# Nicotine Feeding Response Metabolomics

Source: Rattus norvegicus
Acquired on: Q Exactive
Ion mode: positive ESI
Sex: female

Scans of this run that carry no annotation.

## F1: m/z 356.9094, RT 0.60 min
288.9220 28
220.9347 66
106.9507 3
90.9767 100

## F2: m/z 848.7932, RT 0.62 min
250.8683 6
242.9257 7
235.0567 4
232.8973 5
222.9883 6
216.9228 4
207.0145 18
203.0526 3
201.9339 5
191.0771 3
191.0407 19
180.0037 10
165.9880 6
164.0294 6
158.9641 3
150.0141 5
149.9931 8
135.9775 5
134.0192 6
122.9245 12
120.0034 4
116.8910 5
114.8932 47
112.8959 100
98.9190 10
96.9219 28
91.8905 4
80.9480 5

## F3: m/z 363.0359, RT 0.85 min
346.0097 6
302.0194 10
250.0807 5
194.0229 17
153.0605 3
152.0570 100
135.0036 6
134.0329 10
112.0998 9
112.0510 5
97.0287 4

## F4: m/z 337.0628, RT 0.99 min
337.0623 11
318.0600 12
317.0563 100
290.0648 4
289.0609 25
231.0557 12
176.0663 13

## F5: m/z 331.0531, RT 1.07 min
331.0554 100
310.0712 5
305.0660 23
288.0584 10
287.0550 92
269.0445 39
266.0826 8
261.0761 15
251.0338 10
243.0654 59
231.0652 7
226.0586 10
225.0549 73
217.0858 7
213.0549 11
201.0554 8
200.0241 7
199.0756 23
183.0449 8
181.0652 18
179.0040 6
164.0231 13
146.0126 7
142.0175 6
139.0187 5
125.1077 15
112.0070 6
56.9653 33

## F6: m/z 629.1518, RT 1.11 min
338.0651 11
337.0623 100
315.0803 20
293.0979 17
282.9058 3
279.0573 3
273.2686 3
262.0488 3
254.2537 3
233.0513 6
221.0872 4
204.0243 7
198.9930 3
160.0606 29
132.0658 9

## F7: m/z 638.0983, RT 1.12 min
294.1015 7
293.0981 63
247.0931 4
161.0640 7
160.0606 100
132.0659 42
88.0395 4

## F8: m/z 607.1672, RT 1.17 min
334.9396 3
319.1230 4
316.0847 6
316.0685 14
315.0805 100
315.0668 37
293.0976 9
160.0606 15
136.0732 3
132.0656 6
68.0926 3

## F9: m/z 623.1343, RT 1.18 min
349.0560 4
332.0482 12
331.0450 100
305.0659 15
288.0595 5
287.0553 48
269.0446 12
261.0763 4
243.0656 25
225.0550 18
199.0760 7
175.1796 3
129.9031 3
91.8920 4
91.8894 5

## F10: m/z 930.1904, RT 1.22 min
294.1014 12
293.0981 100
161.0641 5
160.0606 90
132.0659 23

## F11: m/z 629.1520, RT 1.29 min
590.0117 4
520.5945 4
516.4883 3
338.0659 11
337.0625 100
327.7447 4
325.7742 4
315.0800 31
301.1414 4
293.0983 34
268.7426 4
228.2847 4
204.0248 4
160.0605 43
132.0662 10
94.1206 3
88.1060 3

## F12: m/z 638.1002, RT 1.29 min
294.1018 7
293.0980 59
161.0638 6
160.0606 100
132.0659 33

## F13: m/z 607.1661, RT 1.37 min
512.8168 3
495.3290 3
317.0650 7
316.0842 9
316.0678 18
315.0806 100
315.0670 59
293.0986 16
287.0739 4
271.0779 5
257.0740 4
215.9482 3
182.0431 5
160.0604 22
132.0661 5

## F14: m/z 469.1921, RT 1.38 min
294.1015 9
293.0981 65
247.0925 4
177.0876 7
161.0639 5
160.0606 100
132.0659 33
102.0551 3

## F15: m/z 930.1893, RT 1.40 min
294.1010 9
293.0980 100
247.0928 4
161.0639 5
160.0605 94
132.0659 30

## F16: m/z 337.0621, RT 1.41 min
337.0627 100
323.2475 3
318.0602 6
317.0563 59
289.0619 11
279.0564 16
265.0647 6
261.0463 3
247.0672 5
233.0514 9
231.0563 4
221.0876 6
217.0562 6
215.0873 7
205.0285 3
204.0247 27
203.0775 14
197.0770 3
189.0617 3
178.0090 6
175.0461 6
164.0296 3
146.0195 5
138.0530 4
132.0036 16
131.9739 2
123.8910 3
87.8877 2

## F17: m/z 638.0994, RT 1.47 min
294.1018 9
293.0982 65
161.0640 8
160.0606 100
132.0659 39

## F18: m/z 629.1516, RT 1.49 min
549.1862 3
525.7132 3
519.7018 3
454.2763 3
338.0663 9
337.0626 100
315.0800 19
293.0982 18
279.0574 5
204.0246 5
160.0606 29
132.0660 14

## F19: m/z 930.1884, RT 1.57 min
294.1017 12
293.0982 100
161.0642 6
160.0606 74
132.0659 18

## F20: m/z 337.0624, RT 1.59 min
337.0627 100
318.0591 3
317.0562 45
289.0619 8
279.0564 12
267.0467 3
265.0650 9
247.0673 4
233.0518 6
221.0874 5
217.0564 8
215.0872 4
205.0267 3
204.0246 20
203.0770 14
197.0774 3
178.0087 4
175.0461 6
164.0295 4
160.0348 3
146.0192 4
138.0530 5
132.0035 12
129.8983 3
103.0528 2
78.9619 2
62.9822 3
50.9001 2

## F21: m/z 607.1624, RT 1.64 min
596.9631 3
363.1172 4
342.9980 3
316.0843 16
316.0687 14
315.0805 100
315.0669 45
293.0985 10
258.9862 4
195.9807 3
160.0605 19
132.0659 4
122.1285 4

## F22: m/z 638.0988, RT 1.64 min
347.0174 4
294.1015 9
293.0981 71
247.0931 4
161.0638 6
160.0606 100
132.0659 36

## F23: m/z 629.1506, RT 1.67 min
443.1211 3
338.0657 9
337.0623 100
315.0802 25
293.0989 15
247.0666 5
160.0608 22
132.0659 10

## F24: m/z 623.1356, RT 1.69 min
579.2126 3
469.9188 4
405.7039 4
349.0562 10
332.0482 19
331.0450 100
328.0817 3
310.0706 4
305.0662 10
287.0555 39
269.0451 10
243.0661 13
225.0551 19
202.2101 3
199.0767 5
172.1507 4
149.8693 3
136.9394 3
135.8857 3
105.1285 3

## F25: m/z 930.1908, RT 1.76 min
913.9037 4
795.3424 3
672.4242 4
408.0928 3
362.9514 3
347.0177 5
294.1013 8
293.0983 100
279.9212 3
184.0128 3
161.0639 6
160.0607 96
132.0659 24
115.8920 3
73.9572 3

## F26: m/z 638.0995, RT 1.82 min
347.0176 4
294.1019 6
293.0981 69
247.0929 4
161.0639 9
160.0606 100
132.0659 39

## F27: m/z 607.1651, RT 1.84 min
340.7196 4
316.0853 9
316.0675 21
315.0810 100
315.0672 43
293.0984 14
259.9787 5
193.9173 5
178.1042 5
160.0609 15
147.1351 4
132.0663 8
82.9295 4

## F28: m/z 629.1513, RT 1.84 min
338.0664 10
337.0624 100
315.0800 25
293.0985 12
204.0249 6
160.0605 16
132.0660 5

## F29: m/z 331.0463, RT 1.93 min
331.0467 36
328.0821 8
310.0708 9
305.0659 28
288.0587 12
287.0552 100
269.0445 40
266.0810 10
261.0760 16
251.0336 6
243.0654 71
231.0656 7
226.0581 7
225.0548 67
217.0862 9
201.0553 9
200.0235 9
199.0759 28
197.0601 6
181.0651 15
172.0283 7
164.0232 11
156.0336 6
146.0126 7
142.0180 11
130.0180 8
125.1078 15
56.9653 40

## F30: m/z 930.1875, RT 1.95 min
652.5004 5
421.1541 5
375.3000 4
339.2628 4
338.3665 4
294.1019 7
293.0981 100
243.1071 5
234.0154 5
221.8687 4
160.0605 88
132.0661 21
85.9824 4
82.1097 4
65.8989 4
59.0706 3
